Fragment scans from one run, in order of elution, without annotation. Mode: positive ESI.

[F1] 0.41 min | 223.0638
147.982/8
149.023/100
165.054/12
177.055/44
178.122/11
185.169/7
223.063/46

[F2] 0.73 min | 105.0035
68.983/10
70.967/3
86.993/25
105.003/100

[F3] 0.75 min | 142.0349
56.943/2
68.983/8
72.938/4
82.014/8
84.960/8
86.993/20
100.025/52
101.025/2
105.003/45
106.004/3
110.009/10
110.071/2
113.964/8
118.035/25
119.019/13
123.014/11
128.019/100
129.020/7
131.974/5
137.029/4

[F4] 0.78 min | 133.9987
68.983/34
69.983/7
70.980/4
84.960/5
86.993/66
87.994/15
88.991/7
91.024/6
101.008/4
105.003/100
106.004/25
107.001/13
109.035/2
119.019/42
120.020/11
121.016/5
123.014/21
124.015/4
125.011/3
133.999/2

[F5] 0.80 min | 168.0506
84.081/7
86.993/4
100.025/3
105.003/8
107.001/2
117.040/25
121.016/2
123.014/3
127.024/4
128.019/11
135.050/22
145.035/100
146.037/6
153.006/2
159.050/2
163.045/40
164.046/3
168.051/2

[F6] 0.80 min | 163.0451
55.935/3
70.066/3
84.081/3
84.960/100
90.948/2
102.970/25
105.003/4
105.935/6
106.004/3
107.001/8
117.040/5
120.981/9
121.016/4
121.034/2
123.946/9
125.011/2
130.017/3
131.019/5
134.996/3
135.050/5
139.027/2
145.035/35
146.035/2
149.011/6
149.029/8
153.006/2
163.046/16

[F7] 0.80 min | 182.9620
84.081/4
84.960/3
105.003/4
105.034/4
108.962/2
116.988/2
134.999/45
136.000/6
144.983/5
153.009/46
154.010/8
154.967/4
162.994/100
163.994/13
172.978/19
173.979/3
181.004/2
182.963/4

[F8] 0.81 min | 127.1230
58.999/3
59.050/3
68.983/40
77.009/3
82.014/23
84.081/13
86.993/74
87.994/2
99.029/8
100.025/92
105.004/100
106.004/2
110.009/13
117.040/99
118.035/31
123.014/19

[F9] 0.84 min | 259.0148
84.081/22
129.102/9
130.086/2
147.113/2
190.989/2
200.973/6
218.984/100
219.985/19
220.981/12
221.983/3
242.000/2
259.015/12

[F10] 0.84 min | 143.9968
68.983/5
69.983/2
70.980/4
84.012/4
84.081/11
84.960/63
86.993/14
87.994/6
88.991/10
99.029/5
100.025/5
101.025/17
102.022/33
102.971/15
105.004/37
106.004/18
107.001/29
111.010/3
112.006/6
117.040/100
118.035/2
119.019/3
119.036/8
120.020/4
120.033/18
120.981/5
121.016/7
123.014/11
124.015/5
125.012/9
127.024/7
128.019/4
129.020/34
130.017/64
135.050/86
139.027/3

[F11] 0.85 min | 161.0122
68.983/5
84.081/9
84.960/50
86.993/21
87.994/4
88.991/5
102.970/9
105.004/57
106.004/10
107.001/12
117.040/5
118.041/17
119.019/32
119.037/37
120.020/4
120.981/3
123.014/19
128.019/20
129.021/12
130.017/4
132.998/11
133.035/5
136.051/19
137.030/19
137.047/34
144.102/3
145.034/5
146.036/40
147.014/37
147.032/100
148.036/3
151.009/16
151.027/4
151.045/4
151.063/4
161.012/4

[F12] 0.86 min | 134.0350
68.983/24
69.983/5
70.980/2
84.960/5
86.993/55
87.994/11
88.991/6
91.024/5
101.009/4
105.004/100
106.004/23
107.001/11
109.035/2
119.019/44
120.020/10
121.017/4
123.014/21
124.015/5
125.011/3

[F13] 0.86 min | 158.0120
68.983/3
84.960/8
86.993/17
87.994/4
88.991/3
101.025/2
102.022/7
102.970/2
105.004/97
106.004/24
107.001/15
117.040/39
119.019/6
120.033/4
123.014/38
124.015/10
125.011/6
127.024/4
128.019/4
129.020/7
130.017/19
131.056/2
135.050/35
137.030/2
145.035/100
147.014/7
147.030/2
148.015/2
148.028/5
149.066/4

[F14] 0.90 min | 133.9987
68.983/36
69.983/7
70.980/4
84.960/5
86.993/61
87.994/11
88.991/7
91.024/6
101.009/5
105.003/100
106.004/24
107.001/12
119.019/46
120.020/14
121.016/4
123.014/18
124.014/5
125.011/2
133.999/3

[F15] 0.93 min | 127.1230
58.066/3
58.999/3
68.983/32
82.014/20
84.081/31
86.993/64
99.029/5
100.025/84
105.004/100
106.005/4
110.009/10
117.040/88
118.035/34
123.014/21

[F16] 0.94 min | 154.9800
86.993/3
100.025/11
105.004/10
110.009/2
110.071/100
118.035/7
123.014/4
128.019/31
138.066/2
146.030/10

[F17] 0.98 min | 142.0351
68.983/6
72.937/2
82.014/7
84.960/9
86.993/17
100.025/52
101.026/2
105.004/47
106.004/3
110.009/8
113.964/4
118.035/33
119.019/12
123.014/17
128.019/100
129.020/5
131.974/2
137.029/5

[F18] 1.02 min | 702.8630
90.977/14
158.964/22
226.951/100
227.955/2
294.939/6
362.926/23
430.914/9

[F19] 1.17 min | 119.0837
58.066/100
59.074/98
65.003/31
65.007/69
85.909/5

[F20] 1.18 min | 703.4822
118.086/24
235.165/100
236.169/4
352.244/18

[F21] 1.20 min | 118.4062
58.066/94
59.074/100
66.720/14

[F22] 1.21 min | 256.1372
118.086/4
138.055/78
139.058/13
140.068/100

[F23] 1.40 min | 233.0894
122.060/3
140.071/6
152.070/6
156.066/2
164.070/4
168.065/10
180.065/3
182.081/6
186.076/92
187.084/2
200.092/100
201.095/4
216.087/4
217.095/5

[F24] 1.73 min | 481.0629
56.945/4
87.897/4
109.047/4
120.112/4
168.076/9
170.092/4
202.064/14
248.797/4
302.148/4
312.021/4
401.106/100
402.107/11
430.212/5

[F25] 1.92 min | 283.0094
51.233/3
66.481/6
66.485/11
94.850/3
97.630/4
152.057/16
203.053/100
213.515/3

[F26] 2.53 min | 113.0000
60.465/6
67.055/10
67.658/11
95.086/12
96.460/6
113.000/100

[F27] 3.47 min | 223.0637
74.892/7
86.097/19
92.926/6
112.084/6
116.052/7
126.037/16
129.102/9
149.024/100
157.133/8
165.055/20
177.055/44
223.064/79

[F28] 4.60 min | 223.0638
58.066/12
71.946/8
119.049/10
138.099/9
147.982/14
149.023/100
165.055/32
177.055/43
223.063/66

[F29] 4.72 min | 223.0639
58.066/8
147.982/12
149.024/100
165.055/16
177.055/40
178.124/9
188.166/8
223.064/58

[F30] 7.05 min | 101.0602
54.815/7
58.016/5
63.816/6
64.859/22
64.863/100
67.248/6
84.598/6
97.631/19

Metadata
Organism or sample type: Pavona decussata
Mass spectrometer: ThermoTM Q-ExactiveTM mass spectrometer
Preparation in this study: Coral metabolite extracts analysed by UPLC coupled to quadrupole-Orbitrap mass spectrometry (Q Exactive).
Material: coral
Dataset: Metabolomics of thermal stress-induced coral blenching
